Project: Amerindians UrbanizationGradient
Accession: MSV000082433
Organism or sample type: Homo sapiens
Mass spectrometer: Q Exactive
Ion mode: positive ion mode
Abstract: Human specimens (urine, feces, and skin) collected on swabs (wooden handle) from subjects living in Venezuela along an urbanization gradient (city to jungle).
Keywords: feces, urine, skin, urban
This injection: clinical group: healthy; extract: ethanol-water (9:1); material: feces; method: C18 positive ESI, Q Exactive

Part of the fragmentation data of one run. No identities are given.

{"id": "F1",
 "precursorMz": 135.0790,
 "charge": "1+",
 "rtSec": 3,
 "mz": [56.037, 79.054, 83.024, 84.032, 93.045, 93.070, 94.053, 95.061, 107.086, 135.079],
 "intensity": [2, 2, 3, 10, 100, 3, 79, 3, 5, 67]}

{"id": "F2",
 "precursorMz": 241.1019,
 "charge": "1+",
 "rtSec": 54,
 "mz": [70.065, 82.065, 83.049, 84.081, 85.065, 86.097, 93.070, 95.049, 95.085, 97.065, 98.060, 99.044, 107.086, 109.064, 111.044, 121.065, 123.044, 123.080, 127.039, 129.102, 136.075, 156.995, 176.106, 181.085, 194.082, 194.999, 195.149, 204.102, 205.122, 217.074, 222.108, 222.148, 223.060, 223.132, 224.091, 241.103],
 "intensity": [26, 16, 11, 31, 13, 13, 13, 20, 11, 14, 12, 27, 15, 11, 21, 14, 12, 16, 18, 16, 10, 12, 11, 14, 17, 12, 12, 11, 15, 11, 14, 11, 11, 17, 10, 100]}

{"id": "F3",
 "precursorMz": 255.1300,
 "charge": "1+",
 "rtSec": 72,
 "mz": [55.055, 57.070, 69.070, 70.065, 72.081, 81.034, 81.070, 82.065, 84.081, 84.960, 93.070, 95.085, 97.065, 107.086, 109.065, 111.080, 114.055, 120.081, 127.039, 128.070, 134.096, 135.117, 145.017, 148.112, 160.075, 163.028, 164.070, 175.123, 192.102, 195.064, 195.114, 208.099, 209.129, 227.176, 236.091, 237.123],
 "intensity": [29, 29, 36, 74, 31, 28, 51, 30, 100, 27, 30, 39, 30, 31, 33, 28, 28, 29, 32, 36, 51, 30, 27, 52, 47, 84, 46, 59, 36, 52, 42, 38, 44, 28, 31, 61]}

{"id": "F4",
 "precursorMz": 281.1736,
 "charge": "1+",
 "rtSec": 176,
 "mz": [71.049, 81.070, 84.081, 93.070, 95.049, 95.085, 99.044, 107.049, 107.086, 109.065, 109.101, 111.080, 119.085, 121.101, 123.080, 125.060, 125.096, 127.112, 133.102, 135.081, 137.096, 141.055, 147.117, 149.096, 153.091, 157.101, 165.091, 175.111, 183.102, 213.079, 231.090, 245.154, 257.070, 262.179, 263.161, 281.171],
 "intensity": [8, 9, 6, 8, 8, 9, 9, 6, 11, 10, 8, 7, 8, 6, 8, 9, 7, 6, 8, 7, 13, 9, 6, 6, 6, 6, 11, 6, 16, 7, 6, 11, 7, 11, 11, 100]}

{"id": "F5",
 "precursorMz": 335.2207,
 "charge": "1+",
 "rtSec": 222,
 "mz": [55.055, 69.070, 81.070, 83.086, 85.065, 93.070, 95.049, 95.086, 97.065, 99.044, 105.070, 107.086, 109.065, 109.101, 111.080, 119.085, 121.101, 123.081, 124.076, 125.096, 131.085, 133.101, 135.081, 137.096, 145.101, 147.117, 149.096, 151.112, 159.117, 165.091, 210.113, 289.153, 299.199, 317.173, 317.211, 335.219],
 "intensity": [2, 2, 5, 2, 3, 5, 2, 7, 2, 3, 3, 5, 2, 3, 3, 4, 3, 3, 6, 5, 2, 4, 3, 2, 3, 3, 2, 3, 3, 2, 6, 3, 4, 2, 4, 100]}

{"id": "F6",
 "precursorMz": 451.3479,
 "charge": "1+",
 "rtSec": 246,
 "mz": [67.055, 76.040, 81.070, 85.065, 93.070, 95.086, 97.101, 99.080, 105.070, 107.086, 109.101, 119.086, 121.101, 125.096, 131.086, 133.101, 135.080, 135.117, 145.101, 147.117, 159.117, 165.091, 189.112, 193.120, 197.133, 227.127, 245.137, 305.226, 323.237, 327.133, 341.248, 351.214, 359.259, 397.315, 414.300, 415.318],
 "intensity": [37, 36, 87, 37, 60, 88, 39, 37, 40, 65, 90, 60, 51, 75, 34, 56, 37, 38, 59, 56, 40, 42, 40, 41, 36, 68, 36, 35, 70, 68, 100, 44, 38, 38, 47, 52]}

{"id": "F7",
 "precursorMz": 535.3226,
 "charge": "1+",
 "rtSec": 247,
 "mz": [59.050, 67.055, 81.070, 83.086, 93.070, 95.085, 97.065, 104.107, 105.070, 107.085, 109.101, 111.081, 119.086, 121.101, 123.080, 125.096, 133.101, 135.117, 145.102, 147.118, 149.097, 159.117, 161.133, 165.092, 180.101, 184.073, 191.105, 244.181, 261.148, 309.170, 333.204, 393.226, 410.304, 419.242, 517.316, 535.327],
 "intensity": [6, 8, 14, 6, 11, 12, 6, 11, 6, 11, 14, 6, 8, 10, 10, 10, 9, 6, 7, 7, 6, 8, 6, 6, 7, 16, 8, 8, 6, 8, 8, 8, 8, 9, 6, 100]}

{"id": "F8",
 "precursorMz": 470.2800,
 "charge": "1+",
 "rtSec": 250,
 "mz": [67.055, 69.070, 79.054, 81.070, 83.049, 83.086, 85.065, 93.070, 95.086, 97.101, 99.044, 99.080, 105.070, 107.086, 109.065, 109.101, 111.080, 119.086, 121.101, 123.081, 125.096, 131.086, 133.101, 135.117, 145.101, 147.117, 149.096, 159.117, 161.133, 163.112, 165.091, 173.133, 183.102, 205.122, 225.110, 447.349],
 "intensity": [33, 37, 34, 100, 28, 31, 40, 69, 84, 37, 42, 36, 34, 82, 36, 66, 32, 52, 76, 40, 58, 35, 67, 42, 50, 46, 56, 39, 34, 30, 66, 36, 29, 33, 31, 31]}

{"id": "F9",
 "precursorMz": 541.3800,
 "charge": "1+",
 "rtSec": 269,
 "mz": [67.055, 69.070, 71.050, 79.054, 81.070, 83.086, 85.065, 93.070, 95.086, 97.065, 97.101, 99.081, 107.086, 109.101, 111.080, 119.086, 121.101, 123.080, 125.096, 131.086, 133.101, 135.081, 135.117, 137.096, 143.107, 145.101, 147.117, 149.096, 151.112, 155.107, 157.101, 159.117, 163.112, 165.091, 173.133, 180.102],
 "intensity": [48, 56, 48, 35, 100, 39, 39, 67, 99, 44, 36, 49, 88, 78, 47, 53, 53, 38, 83, 40, 56, 34, 38, 42, 39, 49, 50, 39, 43, 35, 34, 41, 37, 54, 36, 34]}

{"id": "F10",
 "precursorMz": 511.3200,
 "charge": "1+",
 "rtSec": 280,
 "mz": [67.055, 69.070, 71.050, 79.054, 81.070, 93.070, 95.086, 97.065, 99.044, 99.080, 105.070, 107.086, 109.065, 109.101, 119.086, 121.101, 123.080, 125.096, 131.086, 133.101, 135.080, 135.117, 145.101, 147.117, 149.096, 157.101, 159.117, 161.096, 161.133, 165.091, 171.117, 173.132, 175.112, 217.123, 221.154, 235.133],
 "intensity": [58, 45, 35, 43, 96, 68, 100, 36, 34, 36, 51, 77, 35, 66, 49, 61, 36, 50, 51, 61, 39, 50, 52, 49, 42, 38, 40, 36, 36, 45, 52, 35, 35, 73, 34, 36]}

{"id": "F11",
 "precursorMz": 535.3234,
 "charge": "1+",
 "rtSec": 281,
 "mz": [55.055, 67.055, 69.070, 81.070, 83.086, 85.065, 93.070, 95.086, 97.101, 99.080, 104.107, 105.070, 107.086, 109.101, 119.085, 121.101, 123.081, 125.096, 133.101, 135.117, 145.101, 147.117, 159.077, 159.117, 161.133, 165.091, 184.074, 191.104, 277.177, 279.158, 319.188, 447.346, 499.362, 500.360, 517.318, 535.324],
 "intensity": [4, 6, 6, 11, 5, 4, 7, 12, 7, 5, 11, 5, 9, 8, 6, 7, 6, 9, 6, 6, 7, 6, 14, 7, 4, 4, 12, 4, 4, 4, 7, 4, 7, 5, 9, 100]}

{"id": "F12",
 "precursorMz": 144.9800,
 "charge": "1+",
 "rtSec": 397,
 "mz": [62.929, 103.956, 121.966, 144.982],
 "intensity": [17, 9, 100, 10]}

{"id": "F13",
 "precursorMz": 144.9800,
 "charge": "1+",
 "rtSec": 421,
 "mz": [62.929, 103.956, 121.966, 144.982],
 "intensity": [16, 11, 100, 7]}

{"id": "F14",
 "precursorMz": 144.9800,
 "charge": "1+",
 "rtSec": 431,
 "mz": [62.929, 103.956, 121.966, 144.982],
 "intensity": [17, 11, 100, 7]}

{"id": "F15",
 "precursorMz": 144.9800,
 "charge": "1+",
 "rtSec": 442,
 "mz": [62.929, 103.956, 121.966, 144.982],
 "intensity": [17, 11, 100, 7]}

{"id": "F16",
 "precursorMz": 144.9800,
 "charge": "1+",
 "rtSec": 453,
 "mz": [62.930, 103.956, 121.966, 144.982],
 "intensity": [16, 10, 100, 7]}
